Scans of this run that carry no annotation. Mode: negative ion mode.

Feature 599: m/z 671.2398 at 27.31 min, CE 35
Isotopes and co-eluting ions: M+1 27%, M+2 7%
295.1052 / 0.518;
315.9562 / 0.302;
323.7701 / 0.309;
329.3133 / 0.364;
334.8567 / 0.327;
357.3127 / 0.341;
365.4044 / 0.347;
439.5185 / 0.358;
552.5021 / 1.000;
606.4605 / 0.375

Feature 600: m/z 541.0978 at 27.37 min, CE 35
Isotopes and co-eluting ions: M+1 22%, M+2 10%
143.0783 / 0.107;
289.2361 / 0.180;
381.0435 / 0.231;
442.0092 / 0.213;
475.1391 / 0.156;
496.1237 / 0.104;
496.2133 / 1.000;
497.1820 / 0.105;
508.1165 / 0.165;
512.4135 / 0.109

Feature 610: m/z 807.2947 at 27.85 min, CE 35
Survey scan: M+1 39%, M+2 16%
216.0861 / 0.284;
250.2904 / 0.236;
322.8104 / 0.256;
381.0434 / 0.497;
442.0114 / 0.777;
455.7488 / 0.285;
494.5738 / 0.459;
548.9260 / 0.236;
690.6329 / 1.000;
789.3022 / 0.611

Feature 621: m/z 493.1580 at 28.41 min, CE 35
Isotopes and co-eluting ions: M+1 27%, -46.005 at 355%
197.0822 / 0.338;
271.1187 / 0.771;
291.0724 / 0.625;
334.8541 / 0.335;
409.2153 / 0.162;
426.3222 / 0.135;
432.0004 / 0.135;
432.0753 / 0.145;
475.0647 / 0.155;
475.1854 / 1.000

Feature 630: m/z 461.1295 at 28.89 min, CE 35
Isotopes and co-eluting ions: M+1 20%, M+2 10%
163.9056 / 0.101;
163.9159 / 0.127;
298.9639 / 0.481;
318.6534 / 0.110;
334.8429 / 0.190;
342.1028 / 0.105;
381.0317 / 0.190;
414.1702 / 1.000;
415.1728 / 0.179;
417.1401 / 0.608

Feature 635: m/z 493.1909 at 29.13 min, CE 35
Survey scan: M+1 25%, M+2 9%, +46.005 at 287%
133.8581 / 0.264;
145.9211 / 0.293;
145.9315 / 0.300;
169.9950 / 0.450;
170.0013 / 0.289;
185.0315 / 0.274;
275.0800 / 0.882;
288.7536 / 0.265;
327.1757 / 0.324;
417.1399 / 1.000

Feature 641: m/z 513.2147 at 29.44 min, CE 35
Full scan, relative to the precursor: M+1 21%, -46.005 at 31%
341.1091 / 0.066;
351.1298 / 0.063;
395.1563 / 0.060;
467.2137 / 1.000

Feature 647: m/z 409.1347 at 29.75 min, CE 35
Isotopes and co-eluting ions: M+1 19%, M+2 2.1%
175.0249 / 0.026;
233.1032 / 0.042;
347.1353 / 0.045;
349.1145 / 0.078;
361.1303 / 0.035;
363.1667 / 1.000;
364.1702 / 0.029;
391.1245 / 0.096;
409.1357 / 0.089

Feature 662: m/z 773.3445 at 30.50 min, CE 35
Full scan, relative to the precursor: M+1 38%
381.0481 / 0.401;
381.0759 / 0.474;
417.7464 / 0.360;
442.0355 / 0.540;
468.2686 / 0.385;
511.3333 / 0.328;
552.5348 / 1.000;
581.6400 / 0.458;
684.6479 / 0.373;
690.6564 / 0.499

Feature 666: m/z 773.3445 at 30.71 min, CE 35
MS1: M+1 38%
309.7007 / 0.576;
334.8407 / 0.454;
382.9784 / 0.457;
441.9917 / 0.680;
442.0079 / 0.681;
516.9224 / 0.410;
526.1603 / 1.000;
552.5220 / 0.983;
576.3164 / 0.611;
690.6082 / 0.938

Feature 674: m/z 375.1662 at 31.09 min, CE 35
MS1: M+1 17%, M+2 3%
96.9325 / 0.677;
101.9926 / 0.741;
119.9524 / 0.646;
162.9257 / 0.709;
183.1997 / 0.674;
299.9971 / 0.792;
308.3235 / 0.666;
314.3030 / 0.819;
315.0486 / 0.943;
315.0669 / 1.000

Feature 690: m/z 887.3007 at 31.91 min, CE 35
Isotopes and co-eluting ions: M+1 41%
384.8002 / 0.401;
438.4615 / 0.277;
442.0020 / 0.376;
487.3963 / 0.307;
502.2811 / 0.710;
581.5690 / 0.770;
581.7321 / 0.282;
690.6320 / 1.000;
832.3398 / 0.434;
862.1572 / 0.264

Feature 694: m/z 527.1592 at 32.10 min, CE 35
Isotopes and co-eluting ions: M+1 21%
203.0926 / 0.035;
340.2517 / 0.027;
365.1458 / 0.086;
409.1271 / 0.468;
409.2688 / 0.041;
442.0173 / 0.041;
480.2195 / 0.040;
480.4580 / 0.037;
480.7217 / 0.021;
481.1936 / 1.000

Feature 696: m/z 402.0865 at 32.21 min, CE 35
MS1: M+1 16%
121.9529 / 0.374;
153.8837 / 0.412;
198.9940 / 0.401;
251.1414 / 0.541;
251.1779 / 0.457;
259.1323 / 0.375;
344.3720 / 0.466;
381.0388 / 1.000;
391.4112 / 0.386;
391.4508 / 0.492

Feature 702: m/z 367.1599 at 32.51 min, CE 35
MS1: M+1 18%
90.9076 / 0.065;
161.0455 / 0.151;
171.0120 / 0.096;
173.0271 / 0.140;
233.1030 / 0.468;
234.0697 / 0.090;
234.1063 / 1.000;
334.8570 / 0.082;
349.1331 / 0.817;
351.1117 / 0.702

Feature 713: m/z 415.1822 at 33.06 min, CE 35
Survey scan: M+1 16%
113.0400 / 0.037;
168.2095 / 0.045;
189.0323 / 0.338;
235.0510 / 0.120;
334.8865 / 0.040;
351.0851 / 0.121;
363.9411 / 0.037;
369.1768 / 1.000;
381.0694 / 0.089;
409.2754 / 0.067

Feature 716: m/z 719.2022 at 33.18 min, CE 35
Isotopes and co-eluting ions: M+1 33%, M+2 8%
270.9604 / 0.672;
287.9710 / 0.428;
340.2584 / 0.393;
409.2789 / 0.528;
442.0237 / 1.000;
446.8759 / 0.392;
581.5126 / 0.414;
643.4306 / 0.395;
643.5397 / 0.398;
649.9108 / 0.504

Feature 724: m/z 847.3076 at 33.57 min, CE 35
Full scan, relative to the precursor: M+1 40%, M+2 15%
229.2892 / 0.369;
238.2586 / 0.267;
263.1191 / 0.440;
389.8359 / 0.320;
409.2952 / 0.846;
545.3112 / 0.263;
552.5401 / 1.000;
596.4780 / 0.317;
701.0075 / 0.392;
789.3229 / 0.330

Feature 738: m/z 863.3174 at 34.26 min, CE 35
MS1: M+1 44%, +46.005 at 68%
329.2310 / 0.388;
381.0617 / 1.000;
409.2871 / 0.833;
442.0296 / 0.729;
522.5367 / 0.392;
582.1226 / 0.422;
789.3371 / 0.782;
798.5386 / 0.317;
808.2495 / 0.598;
826.1284 / 0.335

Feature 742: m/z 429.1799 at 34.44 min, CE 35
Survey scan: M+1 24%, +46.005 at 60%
109.9243 / 0.406;
125.8979 / 0.446;
125.9728 / 0.610;
193.8183 / 0.518;
210.0524 / 0.463;
240.0373 / 0.494;
320.0372 / 0.407;
381.0674 / 1.000;
384.7378 / 0.630;
384.7750 / 0.531

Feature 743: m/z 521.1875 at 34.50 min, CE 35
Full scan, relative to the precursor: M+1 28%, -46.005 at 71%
169.8940 / 0.229;
169.9371 / 0.223;
175.8932 / 0.311;
198.0081 / 0.260;
223.0176 / 0.237;
274.9800 / 0.257;
314.3106 / 0.316;
377.4312 / 0.237;
409.2808 / 1.000;
503.1774 / 0.633

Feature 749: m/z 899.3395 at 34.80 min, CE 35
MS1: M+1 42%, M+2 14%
295.2029 / 0.292;
331.9221 / 0.263;
404.7764 / 0.250;
442.0379 / 0.749;
502.3070 / 0.341;
517.3063 / 0.314;
526.2266 / 1.000;
552.5367 / 0.507;
565.4809 / 0.254;
730.0823 / 0.313

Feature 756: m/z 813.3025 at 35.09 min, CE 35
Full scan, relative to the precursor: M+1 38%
245.1398 / 0.199;
320.1900 / 0.205;
381.0550 / 0.524;
442.0286 / 0.309;
448.9616 / 0.197;
496.4268 / 0.192;
502.2940 / 0.363;
526.2138 / 1.000;
552.5226 / 0.472;
789.3152 / 0.299

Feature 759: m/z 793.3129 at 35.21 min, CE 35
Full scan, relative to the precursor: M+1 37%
381.0763 / 0.344;
409.3068 / 0.463;
441.0740 / 1.000;
442.0140 / 0.351;
442.0490 / 0.450;
480.4823 / 0.650;
526.2210 / 0.897;
552.5256 / 0.785;
566.9407 / 0.384;
640.1495 / 0.408

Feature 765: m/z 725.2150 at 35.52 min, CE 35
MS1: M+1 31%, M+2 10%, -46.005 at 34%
294.0061 / 0.162;
327.9711 / 0.233;
381.0669 / 0.327;
442.0367 / 0.450;
502.3129 / 0.328;
504.0694 / 0.151;
526.2325 / 1.000;
552.5419 / 0.362;
553.3400 / 0.151;
632.0046 / 0.207

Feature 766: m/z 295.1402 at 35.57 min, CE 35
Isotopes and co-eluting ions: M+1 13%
78.9897 / 0.372;
93.9490 / 0.332;
142.0600 / 0.426;
142.0731 / 0.326;
193.1082 / 0.710;
202.8957 / 0.321;
204.0604 / 0.340;
211.8986 / 0.564;
250.1194 / 1.000;
276.9498 / 0.356

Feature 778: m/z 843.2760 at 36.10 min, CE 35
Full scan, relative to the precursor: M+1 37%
381.0592 / 0.272;
392.2097 / 0.244;
442.0313 / 0.669;
491.0277 / 0.227;
523.7413 / 0.200;
552.5350 / 1.000;
581.5684 / 0.247;
680.5900 / 0.260;
735.3848 / 0.261;
735.4994 / 0.292

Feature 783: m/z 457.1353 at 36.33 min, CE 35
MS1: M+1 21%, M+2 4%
163.0401 / 1.000;
233.0671 / 0.076;
293.0878 / 0.344;
442.0335 / 0.056

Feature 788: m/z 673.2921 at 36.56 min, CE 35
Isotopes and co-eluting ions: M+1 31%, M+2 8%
190.9805 / 0.162;
254.7583 / 0.165;
293.1243 / 1.000;
381.0408 / 0.526;
409.2672 / 0.514;
442.0075 / 0.632;
451.9063 / 0.191;
525.7449 / 0.167;
552.5072 / 0.715;
575.1419 / 0.898

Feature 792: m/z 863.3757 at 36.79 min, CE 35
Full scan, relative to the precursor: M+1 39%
355.8523 / 0.328;
374.7183 / 0.336;
381.0240 / 0.379;
381.0569 / 0.288;
442.0111 / 0.545;
502.2900 / 0.428;
552.5132 / 1.000;
552.7057 / 0.439;
632.5269 / 0.290;
730.4659 / 0.287

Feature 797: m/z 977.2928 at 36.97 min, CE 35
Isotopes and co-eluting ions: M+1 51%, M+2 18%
334.8703 / 0.566;
381.0627 / 0.615;
409.2863 / 0.604;
442.0274 / 0.955;
444.6959 / 0.411;
474.0889 / 0.337;
502.3079 / 0.627;
552.5281 / 1.000;
580.3007 / 0.322;
789.3320 / 0.594

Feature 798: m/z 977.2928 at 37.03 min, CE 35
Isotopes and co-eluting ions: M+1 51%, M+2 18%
393.8725 / 0.379;
393.9940 / 0.385;
441.9942 / 0.681;
442.0292 / 0.631;
543.7617 / 0.470;
552.5109 / 1.000;
588.6115 / 0.499;
916.5198 / 0.449;
917.0164 / 0.401;
956.7363 / 0.405

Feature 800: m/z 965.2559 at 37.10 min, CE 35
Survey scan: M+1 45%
358.9720 / 0.476;
381.0685 / 0.459;
409.2853 / 0.644;
442.0441 / 0.591;
480.4786 / 0.539;
497.6017 / 0.299;
552.5334 / 1.000;
789.3423 / 0.681;
815.3046 / 0.315;
858.3663 / 0.281

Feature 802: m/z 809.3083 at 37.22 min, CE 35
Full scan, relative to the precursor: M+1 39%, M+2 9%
292.9240 / 0.245;
334.8683 / 0.467;
409.2844 / 0.485;
442.0233 / 0.775;
445.1312 / 0.331;
475.2019 / 0.264;
497.6016 / 0.263;
552.5279 / 1.000;
629.6078 / 0.363;
669.2098 / 0.277

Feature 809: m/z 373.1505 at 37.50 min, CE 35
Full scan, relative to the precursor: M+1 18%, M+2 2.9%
166.0672 / 0.513;
175.7890 / 1.000;
191.1174 / 0.652;
215.9242 / 0.738;
216.0403 / 0.509;
251.9745 / 0.834;
255.3120 / 0.457;
302.2159 / 0.521;
302.2406 / 0.495;
302.3230 / 0.521

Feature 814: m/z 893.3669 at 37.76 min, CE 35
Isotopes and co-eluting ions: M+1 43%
334.8719 / 0.471;
409.2887 / 0.722;
442.0325 / 1.000;
525.8040 / 0.256;
544.1691 / 0.316;
544.2444 / 0.247;
550.1715 / 0.262;
647.5746 / 0.270;
708.8013 / 0.255;
787.1603 / 0.328

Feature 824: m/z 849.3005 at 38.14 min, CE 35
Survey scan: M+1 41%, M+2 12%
334.8705 / 0.806;
338.8136 / 0.496;
409.2870 / 0.893;
442.0277 / 0.833;
451.0964 / 0.391;
502.2988 / 1.000;
552.5343 / 0.903;
719.1675 / 0.442;
721.2356 / 0.400;
789.3336 / 0.739

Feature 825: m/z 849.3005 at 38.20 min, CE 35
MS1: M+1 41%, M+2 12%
258.1754 / 0.241;
296.0432 / 0.217;
327.0325 / 0.263;
356.3770 / 0.274;
381.0554 / 0.406;
408.4464 / 0.225;
409.2866 / 0.430;
480.4426 / 0.270;
552.5348 / 1.000;
667.6876 / 0.214

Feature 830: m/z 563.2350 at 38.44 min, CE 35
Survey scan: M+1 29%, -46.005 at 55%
260.2965 / 0.106;
269.0456 / 1.000;
315.7143 / 0.130;
334.8453 / 0.106;
408.8213 / 0.149;
431.0976 / 0.289;
442.0008 / 0.261;
502.2957 / 0.143;
526.2109 / 0.228;
552.5016 / 0.240

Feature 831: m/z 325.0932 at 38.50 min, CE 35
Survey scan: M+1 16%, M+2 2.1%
101.0244 / 0.026;
113.0243 / 0.035;
119.0501 / 0.081;
143.0350 / 0.108;
159.0299 / 0.140;
161.0454 / 1.000;
162.0488 / 0.100;
164.0434 / 0.020

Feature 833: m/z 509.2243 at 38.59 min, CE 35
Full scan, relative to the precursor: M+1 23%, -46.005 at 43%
175.2245 / 0.289;
223.7417 / 0.390;
251.8702 / 0.326;
275.8609 / 0.371;
315.7349 / 0.656;
409.2827 / 0.532;
441.0884 / 0.311;
442.0298 / 1.000;
442.9056 / 0.316;
496.4924 / 0.330

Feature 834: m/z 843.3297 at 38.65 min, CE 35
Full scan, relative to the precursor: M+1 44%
263.1075 / 0.477;
381.0427 / 0.350;
388.4584 / 0.344;
442.0107 / 0.867;
502.2822 / 0.472;
552.5059 / 1.000;
639.1514 / 0.377;
709.1949 / 0.255;
736.3442 / 0.244;
827.6750 / 0.309

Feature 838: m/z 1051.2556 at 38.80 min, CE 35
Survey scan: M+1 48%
353.8705 / 0.311;
381.0536 / 1.000;
416.9839 / 0.298;
420.4674 / 0.603;
502.2788 / 0.658;
530.9769 / 0.323;
564.8499 / 0.295;
565.1432 / 0.279;
581.3738 / 0.344;
634.7842 / 0.310

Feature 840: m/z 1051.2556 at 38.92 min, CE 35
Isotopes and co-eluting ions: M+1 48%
409.2825 / 0.845;
442.0291 / 0.661;
502.2936 / 0.704;
520.4943 / 0.361;
552.5335 / 1.000;
571.8375 / 0.598;
827.3452 / 0.429;
872.3704 / 0.406;
875.4100 / 0.542;
875.7456 / 0.359

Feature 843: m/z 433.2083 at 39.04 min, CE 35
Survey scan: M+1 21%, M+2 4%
141.1468 / 0.406;
248.8047 / 0.562;
278.3466 / 0.393;
284.9415 / 0.283;
292.1851 / 0.327;
381.0518 / 0.935;
388.0810 / 0.410;
388.1297 / 0.311;
409.2770 / 1.000;
431.1227 / 0.328

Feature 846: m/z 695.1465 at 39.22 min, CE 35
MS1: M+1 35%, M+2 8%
217.0923 / 0.304;
315.7327 / 0.596;
332.0012 / 0.358;
391.8396 / 0.296;
394.2374 / 0.518;
442.0254 / 0.922;
505.4664 / 0.302;
526.2990 / 0.433;
552.5308 / 1.000;
648.0373 / 0.494

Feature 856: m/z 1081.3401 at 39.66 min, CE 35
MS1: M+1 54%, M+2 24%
409.2846 / 1.000;
415.4298 / 0.419;
438.3557 / 0.577;
450.0588 / 0.462;
480.2285 / 0.418;
480.4415 / 0.556;
526.0592 / 0.405;
809.2612 / 0.402;
849.6002 / 0.597;
856.2213 / 0.437

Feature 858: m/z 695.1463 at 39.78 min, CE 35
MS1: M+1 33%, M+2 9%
277.0407 / 0.145;
309.0759 / 0.328;
327.1241 / 1.000;
339.1238 / 0.683;
480.4693 / 0.128;
502.2703 / 0.120;
519.2380 / 0.203;
526.2001 / 0.297;
552.5150 / 0.235;
613.9027 / 0.376

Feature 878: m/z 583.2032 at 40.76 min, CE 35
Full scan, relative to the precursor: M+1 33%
239.9260 / 0.437;
239.9660 / 0.311;
265.8037 / 0.288;
265.8992 / 0.314;
381.0518 / 0.905;
402.2534 / 0.312;
425.0216 / 0.542;
460.4896 / 0.313;
473.0258 / 0.312;
552.5159 / 1.000

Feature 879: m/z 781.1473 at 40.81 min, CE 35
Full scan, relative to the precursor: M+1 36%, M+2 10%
228.1464 / 0.132;
239.9531 / 0.172;
278.8906 / 0.146;
398.4813 / 0.131;
508.0145 / 0.166;
512.1619 / 0.133;
552.5333 / 0.275;
613.9265 / 0.575;
693.1682 / 1.000;
693.6356 / 0.162

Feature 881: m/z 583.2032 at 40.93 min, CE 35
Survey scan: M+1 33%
256.9854 / 0.365;
315.7175 / 0.584;
334.8546 / 0.400;
389.7935 / 0.373;
409.2675 / 1.000;
426.8468 / 0.357;
426.9041 / 0.405;
460.9852 / 0.314;
525.9430 / 0.318;
541.7839 / 0.351

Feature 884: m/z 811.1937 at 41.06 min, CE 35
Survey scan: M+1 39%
227.7838 / 0.348;
355.2930 / 0.323;
368.2617 / 0.307;
381.0426 / 0.640;
409.2698 / 1.000;
412.9562 / 0.374;
442.0092 / 0.865;
502.2823 / 0.900;
552.5100 / 0.938;
554.7416 / 0.364

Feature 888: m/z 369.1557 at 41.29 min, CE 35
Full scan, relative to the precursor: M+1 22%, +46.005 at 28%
92.1222 / 0.876;
162.8261 / 0.816;
196.1066 / 0.877;
197.8951 / 0.763;
240.2862 / 0.870;
240.3039 / 0.931;
305.2182 / 0.885;
305.2857 / 0.836;
309.8849 / 0.869;
325.6668 / 1.000

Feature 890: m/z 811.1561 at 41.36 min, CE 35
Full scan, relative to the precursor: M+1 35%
263.1090 / 0.111;
334.8650 / 0.155;
409.0561 / 0.090;
409.2789 / 0.221;
463.7408 / 0.078;
519.1146 / 1.000;
552.5154 / 0.112;
561.1285 / 0.220;
680.5782 / 0.074;
723.1751 / 0.244

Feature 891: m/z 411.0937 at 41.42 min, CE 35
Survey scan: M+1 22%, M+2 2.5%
106.0210 / 0.542;
140.9965 / 0.716;
162.1315 / 0.564;
174.8315 / 0.614;
187.8614 / 0.488;
187.9222 / 0.494;
206.1839 / 0.912;
286.1247 / 0.706;
315.7287 / 1.000;
381.0600 / 0.958

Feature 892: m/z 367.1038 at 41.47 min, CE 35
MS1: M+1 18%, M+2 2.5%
112.9763 / 0.027;
112.9850 / 0.032;
163.0400 / 1.000;
192.0581 / 0.040;
232.0922 / 0.028;
243.1329 / 0.031;
243.2009 / 0.042;
248.1401 / 0.035;
298.7325 / 0.050;
298.7613 / 0.030

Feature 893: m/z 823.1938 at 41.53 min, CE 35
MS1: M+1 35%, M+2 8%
290.9239 / 0.265;
334.8671 / 0.543;
409.2812 / 0.578;
433.4810 / 0.272;
552.5306 / 1.000;
581.6837 / 0.283;
612.5366 / 0.332;
613.9238 / 0.914;
626.8398 / 0.269;
750.0508 / 0.295

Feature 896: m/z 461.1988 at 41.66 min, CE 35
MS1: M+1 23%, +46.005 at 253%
149.0454 / 0.277;
153.9773 / 0.106;
191.0562 / 0.181;
228.9694 / 0.163;
293.0873 / 0.488;
311.0958 / 0.295;
329.1594 / 0.514;
367.1240 / 0.524;
381.0655 / 0.183;
415.1598 / 1.000

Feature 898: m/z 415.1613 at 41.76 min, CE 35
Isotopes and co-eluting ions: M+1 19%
396.1773 / 1.000;
397.1771 / 0.110;
398.1572 / 0.033

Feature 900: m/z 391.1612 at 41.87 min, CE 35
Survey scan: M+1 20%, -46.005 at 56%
345.1550 / 1.000;
373.1870 / 0.056

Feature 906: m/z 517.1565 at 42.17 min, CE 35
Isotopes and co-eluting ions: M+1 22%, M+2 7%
399.0930 / 1.000;
400.0965 / 0.143;
417.1035 / 0.576;
418.1071 / 0.085;
459.1144 / 0.060;
473.1298 / 0.965;
474.1332 / 0.167;
499.1450 / 0.966;
500.1487 / 0.175

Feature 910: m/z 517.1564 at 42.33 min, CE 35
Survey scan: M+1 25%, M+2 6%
399.0938 / 0.901;
400.0973 / 0.136;
417.1045 / 0.392;
418.1076 / 0.054;
459.1162 / 0.026;
473.1313 / 1.000;
474.1345 / 0.154;
499.1462 / 0.824;
500.1497 / 0.131

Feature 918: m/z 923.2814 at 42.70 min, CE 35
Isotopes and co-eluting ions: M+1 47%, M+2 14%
373.7082 / 0.319;
377.0457 / 0.291;
409.2658 / 0.301;
468.1450 / 0.298;
502.2877 / 0.640;
525.7990 / 0.308;
552.5161 / 1.000;
789.3098 / 0.397;
842.7664 / 0.378;
849.2928 / 0.292

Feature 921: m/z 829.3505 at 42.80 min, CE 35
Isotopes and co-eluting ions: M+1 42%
313.0342 / 0.226;
327.2215 / 0.217;
502.2967 / 0.367;
552.5261 / 1.000;
612.8901 / 0.230;
650.2913 / 0.258;
653.7526 / 0.222;
700.7865 / 0.242;
789.2918 / 0.405;
790.9335 / 0.320

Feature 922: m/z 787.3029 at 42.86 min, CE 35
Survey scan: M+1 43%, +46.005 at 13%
251.1562 / 0.324;
315.7384 / 0.395;
327.6877 / 0.300;
400.2358 / 0.279;
441.9853 / 0.363;
502.3089 / 0.747;
503.5157 / 0.285;
552.5428 / 1.000;
571.2506 / 0.500;
715.4686 / 0.343

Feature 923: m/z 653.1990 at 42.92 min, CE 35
301.8435 / 0.242;
359.0448 / 0.236;
381.0486 / 0.216;
409.2709 / 0.355;
409.3009 / 0.325;
552.5407 / 0.604;
581.6394 / 0.464;
601.6204 / 0.204;
613.9226 / 1.000;
650.2881 / 0.243

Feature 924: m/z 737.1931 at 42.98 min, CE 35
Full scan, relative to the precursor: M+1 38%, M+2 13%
286.7880 / 0.431;
380.4513 / 0.452;
381.0487 / 0.716;
480.4774 / 0.573;
531.1080 / 0.587;
541.3298 / 0.449;
552.5242 / 1.000;
581.6267 / 0.723;
613.9403 / 0.616;
662.7339 / 0.438

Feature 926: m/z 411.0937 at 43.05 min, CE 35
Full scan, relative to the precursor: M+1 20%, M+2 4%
107.8923 / 0.584;
135.8902 / 0.840;
160.9343 / 1.000;
194.2161 / 0.793;
226.7474 / 0.665;
228.8325 / 0.794;
228.9147 / 0.563;
275.1014 / 0.732;
290.7070 / 0.762;
373.3376 / 0.593

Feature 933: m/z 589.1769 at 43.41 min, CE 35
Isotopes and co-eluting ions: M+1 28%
254.8481 / 0.098;
315.7345 / 0.136;
409.2863 / 0.169;
414.1145 / 0.445;
415.1116 / 0.144;
425.0263 / 0.150;
431.1195 / 0.389;
432.1237 / 1.000;
433.1244 / 0.277;
450.1689 / 0.194

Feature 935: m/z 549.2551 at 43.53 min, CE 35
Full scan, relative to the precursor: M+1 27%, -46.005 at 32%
300.6862 / 0.516;
381.0552 / 0.735;
408.2656 / 0.498;
428.2865 / 0.418;
436.2202 / 0.560;
444.1988 / 0.690;
460.8029 / 0.503;
488.1859 / 0.931;
489.1967 / 0.812;
507.2120 / 1.000

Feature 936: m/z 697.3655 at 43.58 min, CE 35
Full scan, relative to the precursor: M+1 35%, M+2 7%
271.0609 / 0.135;
403.1107 / 0.108;
404.1160 / 0.187;
434.1197 / 0.127;
521.3315 / 0.171;
534.1783 / 0.331;
577.1421 / 1.000;
613.9392 / 0.117;
678.3427 / 0.212;
679.3566 / 0.379

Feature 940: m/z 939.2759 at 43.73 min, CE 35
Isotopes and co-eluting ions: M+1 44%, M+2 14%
274.9259 / 0.335;
409.2856 / 0.542;
409.3167 / 0.323;
552.5502 / 1.000;
613.9295 / 0.498;
613.9665 / 0.540;
650.0209 / 0.515;
762.3212 / 0.349;
789.3508 / 0.537;
863.1686 / 0.532

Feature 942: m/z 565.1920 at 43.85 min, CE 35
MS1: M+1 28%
262.9340 / 0.539;
381.0809 / 0.907;
405.2120 / 0.993;
409.3054 / 1.000;
425.0544 / 0.682;
465.0847 / 0.488;
475.1034 / 0.369;
490.4476 / 0.455;
502.3313 / 0.857;
552.5585 / 0.950

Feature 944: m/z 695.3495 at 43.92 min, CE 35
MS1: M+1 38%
269.0453 / 1.000;
270.0487 / 0.451;
311.0562 / 0.062;
431.0977 / 0.064;
443.0980 / 0.139;
519.3167 / 0.061;
545.1300 / 0.154;
563.1407 / 0.200;
564.1434 / 0.060;
677.3376 / 0.067

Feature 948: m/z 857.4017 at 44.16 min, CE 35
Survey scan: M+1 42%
270.0210 / 0.109;
306.7599 / 0.115;
497.7416 / 0.098;
519.3171 / 0.354;
551.2322 / 0.209;
552.4941 / 0.114;
613.9119 / 0.321;
677.3340 / 0.135;
789.3111 / 0.151;
839.3921 / 1.000

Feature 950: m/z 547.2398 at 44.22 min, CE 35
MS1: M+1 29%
311.0985 / 0.448;
371.1721 / 0.244;
381.0659 / 0.202;
409.2882 / 0.184;
415.2339 / 0.180;
442.0353 / 0.171;
487.1850 / 0.196;
528.2566 / 1.000;
529.1987 / 0.116;
529.2592 / 0.392

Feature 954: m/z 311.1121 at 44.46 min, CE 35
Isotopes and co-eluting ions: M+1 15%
97.8847 / 0.412;
97.8889 / 0.449;
108.1133 / 0.500;
163.0210 / 0.441;
252.2579 / 0.762;
265.0932 / 1.000;
265.1285 / 0.428;
266.2362 / 0.496;
267.2884 / 0.428;
282.8252 / 0.470

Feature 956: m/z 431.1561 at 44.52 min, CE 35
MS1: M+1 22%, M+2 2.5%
133.1075 / 0.351;
185.9063 / 0.395;
199.7726 / 0.416;
267.0012 / 0.317;
292.2369 / 0.419;
334.8646 / 0.632;
342.8371 / 0.404;
381.0538 / 0.754;
409.2809 / 1.000;
421.2695 / 0.370

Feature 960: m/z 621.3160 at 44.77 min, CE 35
284.0338 / 0.202;
285.0408 / 0.235;
381.0725 / 0.086;
444.2294 / 0.101;
489.1030 / 0.097;
499.1456 / 1.000;
533.1697 / 0.124;
552.5558 / 0.163;
561.1252 / 0.553;
579.1382 / 0.433

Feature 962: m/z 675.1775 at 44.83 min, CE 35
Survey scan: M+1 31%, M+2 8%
191.1647 / 0.327;
240.2384 / 0.201;
381.0706 / 0.684;
428.6773 / 0.204;
526.0762 / 0.186;
531.8090 / 0.368;
552.5474 / 1.000;
570.1535 / 0.210;
613.9405 / 0.633;
617.5181 / 0.301

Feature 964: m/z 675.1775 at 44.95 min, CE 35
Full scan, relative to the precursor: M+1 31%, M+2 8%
334.8854 / 0.553;
381.0589 / 0.311;
425.0396 / 0.490;
437.7530 / 0.299;
480.4569 / 0.329;
552.5501 / 1.000;
587.0218 / 0.348;
613.9374 / 0.760;
617.0635 / 0.269;
650.0179 / 0.599

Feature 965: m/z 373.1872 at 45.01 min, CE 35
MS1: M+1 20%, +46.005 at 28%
90.9964 / 0.453;
112.8894 / 0.506;
171.8055 / 0.543;
198.8833 / 0.495;
224.1789 / 0.424;
224.1900 / 0.550;
256.7234 / 0.494;
334.8762 / 1.000;
339.2534 / 0.687;
346.1390 / 0.689

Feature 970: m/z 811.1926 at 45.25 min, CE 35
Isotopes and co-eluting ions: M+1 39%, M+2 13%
246.2100 / 0.312;
249.7418 / 0.292;
271.1962 / 0.431;
409.3005 / 1.000;
418.3435 / 0.303;
613.9426 / 0.830;
648.0731 / 0.295;
668.4503 / 0.297;
690.6945 / 0.473;
690.8421 / 0.301

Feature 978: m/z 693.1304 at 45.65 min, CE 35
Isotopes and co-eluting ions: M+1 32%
309.8335 / 0.239;
340.8318 / 0.250;
389.1813 / 0.254;
389.2363 / 0.250;
441.7949 / 0.236;
502.3087 / 0.497;
519.3798 / 0.279;
579.5438 / 0.270;
613.9327 / 1.000;
649.5884 / 0.249

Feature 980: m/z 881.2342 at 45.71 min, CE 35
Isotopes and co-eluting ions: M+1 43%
333.3245 / 0.199;
335.6746 / 0.225;
394.6678 / 0.347;
409.2740 / 0.508;
526.3679 / 0.179;
570.0790 / 0.179;
573.7702 / 0.190;
581.2678 / 0.171;
581.3872 / 0.271;
613.9077 / 1.000

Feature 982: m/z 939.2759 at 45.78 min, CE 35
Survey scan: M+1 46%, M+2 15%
409.2861 / 0.416;
502.2815 / 0.192;
502.3175 / 0.292;
541.4712 / 0.226;
541.7003 / 0.194;
581.6342 / 0.481;
613.9125 / 1.000;
637.8211 / 0.235;
690.6700 / 0.246;
774.0238 / 0.269

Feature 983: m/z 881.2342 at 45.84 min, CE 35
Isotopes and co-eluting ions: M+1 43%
257.8159 / 0.419;
381.0398 / 0.554;
435.1403 / 0.324;
439.4184 / 0.336;
442.0236 / 0.356;
466.1834 / 0.321;
502.2747 / 0.802;
528.4850 / 0.476;
613.8948 / 1.000;
672.0563 / 0.374

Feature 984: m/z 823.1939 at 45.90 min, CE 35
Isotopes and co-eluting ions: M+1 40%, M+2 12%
334.8768 / 0.717;
336.9904 / 0.553;
375.9857 / 0.633;
381.0594 / 1.000;
424.4592 / 0.553;
480.1629 / 0.490;
613.5045 / 0.546;
613.9518 / 0.596;
650.5201 / 0.515;
789.3256 / 0.953

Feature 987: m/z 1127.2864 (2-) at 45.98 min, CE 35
334.8666 / 0.433;
381.0521 / 0.673;
613.9206 / 1.000;
737.0858 / 0.263;
829.4307 / 0.333;
1037.5250 / 0.295;
1898.4537 / 0.285;
1986.7748 / 0.252;
1987.7354 / 0.870;
1989.3595 / 0.417

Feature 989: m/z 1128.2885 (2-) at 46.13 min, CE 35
304.1885 / 0.180;
425.0197 / 0.163;
438.3841 / 0.127;
449.0319 / 0.144;
563.1418 / 1.000;
789.3221 / 0.332;
1122.8511 / 0.132;
1461.8533 / 0.152;
1841.6659 / 0.412;
1987.5331 / 0.210

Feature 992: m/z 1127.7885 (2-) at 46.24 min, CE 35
315.7349 / 0.857;
547.7026 / 0.417;
581.5717 / 0.742;
613.8997 / 0.916;
789.3055 / 1.000;
1010.0384 / 0.396;
1102.8915 / 0.391;
1300.0889 / 0.564;
1814.4858 / 0.674;
1995.0067 / 0.747

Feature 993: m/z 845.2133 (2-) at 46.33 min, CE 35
334.8617 / 0.221;
381.0462 / 0.203;
506.3447 / 0.156;
507.3509 / 0.166;
668.3986 / 0.336;
669.4080 / 0.318;
826.4167 / 1.000;
827.4232 / 0.428;
1172.8544 / 0.158;
1541.7980 / 0.347

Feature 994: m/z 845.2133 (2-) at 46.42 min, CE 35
276.2716 / 0.291;
326.9807 / 0.285;
339.8215 / 0.254;
502.3056 / 0.369;
507.3506 / 0.465;
613.9238 / 0.877;
669.4043 / 0.584;
789.3328 / 0.317;
827.4273 / 1.000;
1682.2284 / 0.271

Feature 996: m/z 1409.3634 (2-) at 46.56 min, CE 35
409.2743 / 0.505;
613.9105 / 1.000;
756.8516 / 0.348;
998.9606 / 0.376;
1050.4755 / 0.340;
1174.9760 / 0.227;
1981.5039 / 0.273;
1983.9263 / 0.236;
1987.2443 / 0.487;
1988.0265 / 0.348

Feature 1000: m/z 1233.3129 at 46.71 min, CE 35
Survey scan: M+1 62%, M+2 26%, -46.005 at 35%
394.6562 / 0.367;
409.2731 / 0.561;
414.0214 / 0.203;
430.3269 / 0.274;
459.0247 / 0.232;
613.9109 / 1.000;
614.0050 / 0.214;
925.9737 / 0.223;
927.4305 / 0.263;
1164.9838 / 0.219

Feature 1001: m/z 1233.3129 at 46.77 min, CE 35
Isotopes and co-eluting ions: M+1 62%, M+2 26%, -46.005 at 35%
371.1544 / 0.516;
381.0606 / 0.569;
409.2878 / 0.895;
475.7342 / 0.576;
502.3025 / 1.000;
526.2003 / 0.421;
613.4006 / 0.399;
613.9250 / 0.990;
950.4286 / 0.378;
1060.1123 / 0.374

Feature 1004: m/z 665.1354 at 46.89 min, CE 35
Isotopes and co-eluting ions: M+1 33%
287.2447 / 0.266;
316.3305 / 0.224;
422.0444 / 0.227;
460.4312 / 0.246;
460.8663 / 0.199;
460.9321 / 0.207;
502.2870 / 0.447;
513.4522 / 0.266;
552.3094 / 0.212;
613.8958 / 1.000

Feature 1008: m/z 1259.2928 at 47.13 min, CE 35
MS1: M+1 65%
442.0095 / 0.347;
464.0178 / 0.186;
524.6035 / 0.186;
613.7944 / 0.192;
613.9258 / 1.000;
666.4140 / 0.279;
667.0777 / 0.218;
736.7064 / 0.816;
789.3193 / 0.484;
1255.6733 / 0.197

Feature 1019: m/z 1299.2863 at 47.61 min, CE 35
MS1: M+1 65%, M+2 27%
375.2840 / 0.394;
409.3043 / 0.723;
441.8598 / 0.275;
441.9124 / 0.292;
457.0204 / 0.316;
473.2309 / 0.378;
526.1994 / 0.407;
850.0797 / 1.000;
850.2896 / 0.381

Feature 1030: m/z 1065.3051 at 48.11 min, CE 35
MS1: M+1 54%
381.0778 / 0.582;
386.6722 / 0.309;
409.2963 / 0.513;
481.2673 / 0.344;
502.3324 / 0.861;
522.8258 / 0.364;
613.9608 / 1.000;
656.5322 / 0.349;
690.5349 / 0.346;
850.0906 / 0.940

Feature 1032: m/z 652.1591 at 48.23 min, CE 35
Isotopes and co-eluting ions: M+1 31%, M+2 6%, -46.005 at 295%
212.9138 / 0.662;
348.0826 / 0.660;
391.3398 / 0.619;
399.0608 / 0.663;
438.3770 / 0.963;
523.1858 / 0.531;
580.8229 / 0.562;
606.4291 / 0.592;
613.8929 / 1.000;
650.3463 / 0.532

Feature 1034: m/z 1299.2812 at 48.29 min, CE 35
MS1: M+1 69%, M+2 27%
381.0483 / 0.267;
502.2926 / 0.486;
556.5600 / 0.253;
612.4193 / 0.251;
613.9135 / 1.000;
690.2612 / 0.260;
736.4080 / 0.407;
850.0424 / 0.620;
1004.5670 / 0.618;
1260.2069 / 0.328

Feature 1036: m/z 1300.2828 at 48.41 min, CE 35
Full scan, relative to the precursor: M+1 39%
409.2890 / 0.988;
417.9228 / 0.455;
432.6768 / 0.382;
502.3033 / 1.000;
652.8691 / 0.365;
720.1721 / 0.464;
720.3075 / 0.415;
720.5176 / 0.426;
872.6873 / 0.471;
872.9020 / 0.341

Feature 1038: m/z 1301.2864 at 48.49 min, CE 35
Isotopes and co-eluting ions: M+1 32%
473.1085 / 0.182;
474.1105 / 0.068;
563.1401 / 0.061;
605.1520 / 1.000;
606.1557 / 0.961;
607.1575 / 0.249;
650.0325 / 0.087;
650.1431 / 0.106;
1212.3187 / 0.142;
1256.3096 / 0.126

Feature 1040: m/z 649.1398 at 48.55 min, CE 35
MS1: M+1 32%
211.0394 / 0.192;
381.0416 / 0.188;
381.0708 / 0.299;
409.2783 / 0.389;
581.6456 / 0.383;
606.1561 / 1.000;
606.2435 / 0.166;
607.1614 / 0.317;
613.9044 / 0.388;
613.9969 / 0.224

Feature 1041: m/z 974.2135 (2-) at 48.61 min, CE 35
278.3249 / 0.301;
409.2854 / 0.812;
502.3008 / 0.582;
550.4415 / 0.281;
613.9219 / 1.000;
727.7574 / 0.284;
902.8878 / 0.269;
1515.7386 / 0.299;
1690.1624 / 0.488;
1690.8130 / 0.263

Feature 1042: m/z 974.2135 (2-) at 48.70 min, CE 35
381.0677 / 0.387;
526.2575 / 0.395;
581.2802 / 0.359;
613.8995 / 0.657;
850.0311 / 0.859;
1272.8877 / 0.387;
1299.2977 / 0.426;
1381.2476 / 0.446;
1836.8356 / 0.360;
1841.6648 / 1.000

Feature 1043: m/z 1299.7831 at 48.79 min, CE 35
402.4805 / 0.204;
480.5286 / 0.211;
501.7699 / 0.188;
552.3962 / 0.149;
613.6958 / 0.219;
613.9156 / 1.000;
688.9879 / 0.164;
689.1241 / 0.204;
689.3654 / 0.155;
850.0273 / 0.642

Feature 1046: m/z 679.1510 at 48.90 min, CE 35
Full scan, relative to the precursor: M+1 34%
215.1781 / 0.333;
251.1461 / 0.406;
332.3890 / 0.256;
334.8680 / 0.365;
381.0527 / 0.556;
472.7268 / 0.231;
502.2957 / 0.508;
525.9885 / 0.234;
613.9145 / 1.000;
614.0934 / 0.229

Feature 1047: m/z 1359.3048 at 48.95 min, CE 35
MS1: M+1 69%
409.2745 / 0.856;
480.2618 / 0.783;
526.1255 / 0.856;
617.8575 / 0.929;
629.0376 / 1.000;
661.5971 / 0.896;
861.1547 / 0.790;
881.4163 / 0.831;
1196.5555 / 0.940;
1214.5833 / 0.848

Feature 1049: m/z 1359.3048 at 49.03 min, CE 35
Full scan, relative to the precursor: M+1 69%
442.1016 / 0.535;
454.9973 / 0.398;
502.2992 / 0.841;
581.5885 / 0.461;
613.9061 / 1.000;
690.7997 / 0.389;
789.3040 / 0.434;
850.0240 / 0.807;
1106.4916 / 0.333;
1154.3225 / 0.499

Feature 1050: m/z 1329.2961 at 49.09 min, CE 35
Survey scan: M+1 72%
381.0502 / 0.434;
409.2749 / 0.516;
461.3764 / 0.235;
502.3050 / 0.317;
553.3046 / 0.201;
613.9135 / 1.000;
624.8801 / 0.201;
850.0154 / 0.343;
985.8114 / 0.280;
1035.9280 / 0.229

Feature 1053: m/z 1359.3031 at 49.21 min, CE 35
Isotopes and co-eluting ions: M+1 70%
394.6546 / 0.417;
454.9321 / 0.267;
493.0464 / 0.350;
502.2859 / 0.606;
613.9061 / 1.000;
635.1624 / 0.502;
636.1613 / 0.440;
1092.3961 / 0.330;
1218.5204 / 0.312;
1218.8198 / 0.312

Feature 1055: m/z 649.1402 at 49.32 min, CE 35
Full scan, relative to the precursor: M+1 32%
221.8490 / 0.337;
221.8926 / 0.393;
221.9377 / 0.470;
276.2733 / 0.383;
298.6748 / 0.429;
327.0489 / 0.418;
387.6779 / 0.291;
409.2931 / 1.000;
613.9317 / 0.699;
624.3805 / 0.281

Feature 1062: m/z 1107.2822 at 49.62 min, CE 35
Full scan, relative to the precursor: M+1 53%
358.9496 / 0.316;
368.4463 / 0.240;
381.0620 / 0.714;
393.1236 / 0.261;
409.1816 / 0.269;
409.2914 / 0.341;
542.2986 / 0.328;
613.9283 / 1.000;
789.3188 / 0.717;
997.2274 / 0.248

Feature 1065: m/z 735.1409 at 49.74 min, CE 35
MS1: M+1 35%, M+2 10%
226.9767 / 0.479;
249.0161 / 0.511;
249.0616 / 0.507;
260.7591 / 0.486;
294.8332 / 0.564;
470.3636 / 0.543;
613.8093 / 0.532;
613.8885 / 0.484;
613.9120 / 0.509;
690.6247 / 1.000

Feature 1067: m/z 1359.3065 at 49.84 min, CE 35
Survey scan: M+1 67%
406.8661 / 0.183;
498.9820 / 0.269;
520.7024 / 0.220;
568.8304 / 0.199;
613.9150 / 0.907;
690.6484 / 1.000;
736.6936 / 0.799;
789.3028 / 0.508;
844.8535 / 0.234;
854.9376 / 0.221

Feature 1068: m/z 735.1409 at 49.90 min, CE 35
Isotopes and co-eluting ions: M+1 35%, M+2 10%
587.1415 / 0.047;
647.1610 / 1.000;
648.1647 / 0.438;
649.1690 / 0.103

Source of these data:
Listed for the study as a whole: Petroselinum crispum, blank sample
Mass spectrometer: LTQ-FT (Thermo Fisher Scientific)
This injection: cultivar: Paramount; treatment: greenhouse grown, 15N labeled; tissue: shoot
Dataset: LC-MS analysis of parsley
